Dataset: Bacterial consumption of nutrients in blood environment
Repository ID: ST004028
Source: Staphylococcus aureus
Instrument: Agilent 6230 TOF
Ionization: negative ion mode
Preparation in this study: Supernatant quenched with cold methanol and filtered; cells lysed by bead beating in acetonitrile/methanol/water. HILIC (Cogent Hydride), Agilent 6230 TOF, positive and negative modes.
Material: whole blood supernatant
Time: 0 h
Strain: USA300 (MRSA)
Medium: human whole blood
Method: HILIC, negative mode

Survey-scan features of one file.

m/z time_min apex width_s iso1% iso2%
608.158 1.27 1.4e4 7 - -
624.336 1.27 1.4e4 8 - -
1010.028 1.27 1.3e4 9 - -
646.117 1.27 1.0e4 6 - -
652.125 1.27 9.6e3 7 - -
357.073 1.27 9.3e3 4 - -
432.127 1.27 8.2e3 6 - -
452.086 1.29 4.1e4 8 - -
646.257 1.29 3.6e4 5 47 -
450.073 1.29 2.5e4 6 - -
276.076 1.29 2.0e4 5 - -
454.088 1.29 1.9e4 9 - -
150.009 1.29 1.8e4 13 - -
672.236 1.29 1.5e4 7 - -
130.994 1.29 7.7e3 6 - -
151.011 1.29 7.3e3 7 - -
215.067 1.31 2.1e4 4 - -
75.008 1.31 1.5e4 17 - -
172.028 1.31 1.4e4 7 - -
239.073 1.31 1.3e4 6 - -
352.083 1.31 1.3e4 7 - -
397.083 1.31 1.1e4 6 - -
479.155 1.31 1.1e4 5 - -
365.068 1.31 7.9e3 8 - -
443.177 1.32 4.0e4 11 - -
285.028 1.32 3.5e4 6 - -
326.084 1.32 2.4e4 5 - -
362.066 1.32 2.3e4 14 - -
350.085 1.32 2.2e4 8 - -
162.031 1.32 1.1e4 7 - -
540.099 1.32 7.9e3 5 - -
768.337 1.32 7.4e3 5 - -
232.050 1.34 3.5e4 5 - -
321.061 1.34 2.0e4 7 - -
152.014 1.34 1.9e4 15 - -
455.128 1.34 1.9e4 5 - -
116.033 1.34 1.4e4 17 - -
464.300 1.34 9.3e3 5 - -
1021.602 1.34 8.3e3 7 - -
246.059 1.36 3.9e4 7 - -
163.054 1.36 3.1e4 7 - -
366.054 1.36 2.3e4 5 - -
327.071 1.36 2.2e4 9 - -
271.071 1.36 1.7e4 18 - -
375.139 1.36 1.4e4 5 - -
408.132 1.36 1.4e4 9 - -
410.139 1.36 1.2e4 11 - -
178.041 1.36 1.2e4 9 - -
262.082 1.36 1.2e4 6 - -
521.188 1.36 1.0e4 9 - -
420.133 1.36 1.0e4 7 - -
131.042 1.36 6.3e3 13 - -
222.789 1.37 4.0e4 5 - -
226.021 1.37 3.5e4 6 - -
487.189 1.37 3.4e4 5 31 -
275.087 1.37 3.4e4 5 - -
392.132 1.37 2.9e4 9 - -
355.100 1.37 2.0e4 5 - -
242.117 1.37 1.9e4 8 - -
418.136 1.37 1.7e4 14 - -
553.293 1.37 1.6e4 9 - -
393.126 1.37 1.5e4 6 - -
465.162 1.37 1.4e4 6 - -
112.038 1.37 1.2e4 10 - -
300.073 1.37 1.2e4 12 - -
207.960 1.37 1.1e4 4 - -
406.139 1.37 1.1e4 6 - -
421.141 1.37 1.1e4 6 - -
391.148 1.37 1.1e4 4 - -
567.308 1.37 1.1e4 10 - -
436.110 1.37 1.0e4 6 - -
209.959 1.37 9.6e3 4 - -
228.103 1.39 3.6e4 6 - -
130.048 1.39 3.4e4 15 - -
341.090 1.39 3.3e4 4 - -
471.175 1.39 2.7e4 5 - -
197.024 1.39 2.0e4 7 - -
157.861 1.39 1.9e4 21 - -
394.118 1.39 1.8e4 7 - -
225.888 1.39 1.6e4 10 - -
373.102 1.39 1.5e4 4 - -
227.884 1.39 1.4e4 12 - -
200.803 1.39 1.4e4 16 - -
203.797 1.39 1.1e4 8 - -
588.366 1.39 9.2e3 12 - -
252.066 1.39 7.8e3 5 - -
464.165 1.39 7.0e3 4 - -
151.872 1.39 7.0e3 18 - -
414.120 1.39 6.5e3 6 - -
72.942 1.41 3.4e4 7 - -
204.088 1.41 3.3e4 5 - -
290.095 1.41 2.9e4 5 - -
198.806 1.41 2.7e4 7 - -
459.155 1.41 2.3e4 6 - -
169.024 1.41 2.0e4 5 - -
196.809 1.41 2.0e4 8 - -
447.197 1.41 1.8e4 7 - -
539.276 1.41 1.7e4 5 - -
326.087 1.41 1.7e4 10 - -
382.118 1.41 1.5e4 4 - -
214.012 1.41 1.2e4 8 - -
424.154 1.41 1.2e4 7 - -
229.107 1.41 1.1e4 6 - -
384.101 1.41 1.1e4 5 - -
467.127 1.41 7.1e3 6 - -
254.078 1.42 3.9e4 9 - -
349.127 1.42 2.6e4 4 - -
175.837 1.42 2.1e4 5 - -
390.175 1.42 1.9e4 10 - -
108.900 1.42 1.8e4 19 - -
237.064 1.42 1.7e4 5 - -
495.136 1.42 1.5e4 7 - -
571.496 1.42 1.5e4 8 - -
110.898 1.42 1.3e4 19 - -
287.060 1.42 1.3e4 10 - -
96.921 1.42 1.1e4 26 - -
426.153 1.42 9.3e3 4 - -
343.066 1.42 8.2e3 9 - -
573.493 1.42 7.5e3 4 - -
273.044 1.44 2.7e4 5 - -
62.987 1.44 2.0e4 20 - -
130.956 1.44 1.9e4 34 - -
261.059 1.44 1.8e4 6 - -
386.121 1.44 1.3e4 12 - -
588.200 1.44 1.2e4 10 - -
735.453 1.44 1.1e4 5 - -
205.836 1.46 6.2e3 4 - -
214.782 1.47 1.6e4 4 - -
111.858 1.47 7.0e3 9 - -
216.779 1.49 1.7e4 5 - -
224.980 1.51 3.6e4 8 - -
311.078 1.51 3.2e4 4 - -
425.108 1.51 2.6e4 5 - -
207.812 1.51 2.5e4 19 - -
211.804 1.51 1.8e4 18 - -
494.116 1.51 1.4e4 6 - -
360.054 1.51 1.4e4 7 - -
301.879 1.51 1.3e4 10 - -
381.031 1.51 1.0e4 7 - -
433.071 1.51 9.8e3 4 - -
447.093 1.51 9.4e3 4 - -
299.880 1.51 7.8e3 9 - -
303.879 1.51 7.6e3 8 - -
1038.006 1.51 7.1e3 29 - -
178.952 1.51 6.6e3 5 - -
601.099 1.51 6.6e3 5 - -
209.807 1.52 3.1e4 19 - -
196.038 1.52 3.1e4 6 - -
318.046 1.52 2.4e4 5 - -
263.898 1.52 2.1e4 5 - -
547.041 1.52 1.7e4 6 - -
261.901 1.52 1.6e4 5 - -
151.025 1.52 1.5e4 16 - -
345.084 1.52 1.4e4 10 - -
138.980 1.52 1.4e4 9 - -
431.130 1.52 9.7e3 12 - -
563.017 1.52 8.7e3 7 - -
737.054 1.52 6.6e3 4 - -
288.968 1.52 6.6e3 5 - -
138.860 1.54 4.2e4 12 - -
469.227 1.54 3.9e4 4 - -
377.157 1.54 3.8e4 4 - -
1053.871 1.54 3.0e4 14 23 -
319.056 1.54 2.9e4 11 - -
441.200 1.54 2.9e4 5 - -
358.044 1.54 2.8e4 18 - -
525.059 1.54 1.7e4 6 - -
265.898 1.54 1.6e4 5 - -
292.870 1.54 1.6e4 7 - -
132.029 1.54 1.5e4 9 - -
373.005 1.54 1.5e4 7 - -
145.020 1.54 8.6e3 8 - -
303.998 1.54 8.4e3 9 - -
508.057 1.54 8.2e3 4 - -
414.991 1.54 7.0e3 4 - -
337.058 1.56 2.9e4 8 - -
427.104 1.56 2.4e4 5 - -
184.018 1.56 1.9e4 8 - -
317.069 1.56 1.9e4 12 - -
394.123 1.56 1.3e4 4 - -
308.096 1.57 3.8e4 11 - -
164.834 1.57 3.3e4 17 - -
228.104 1.57 2.7e4 5 - -
396.131 1.57 2.2e4 4 - -
285.071 1.57 2.1e4 6 - -
197.026 1.57 1.9e4 10 - -
306.919 1.57 7.9e3 7 - -
100.003 1.57 7.7e3 10 - -
290.094 1.59 4.1e4 6 - -
313.066 1.59 2.1e4 7 - -
471.172 1.59 2.1e4 4 - -
391.106 1.59 2.0e4 9 - -
320.098 1.59 2.0e4 4 - -
526.254 1.59 1.3e4 4 - -
540.270 1.59 1.2e4 6 - -
444.153 1.59 9.0e3 4 - -
344.107 1.59 8.5e3 4 - -
796.308 1.59 6.2e3 9 - -
144.031 1.61 3.3e4 12 - -
349.126 1.61 3.1e4 4 - -
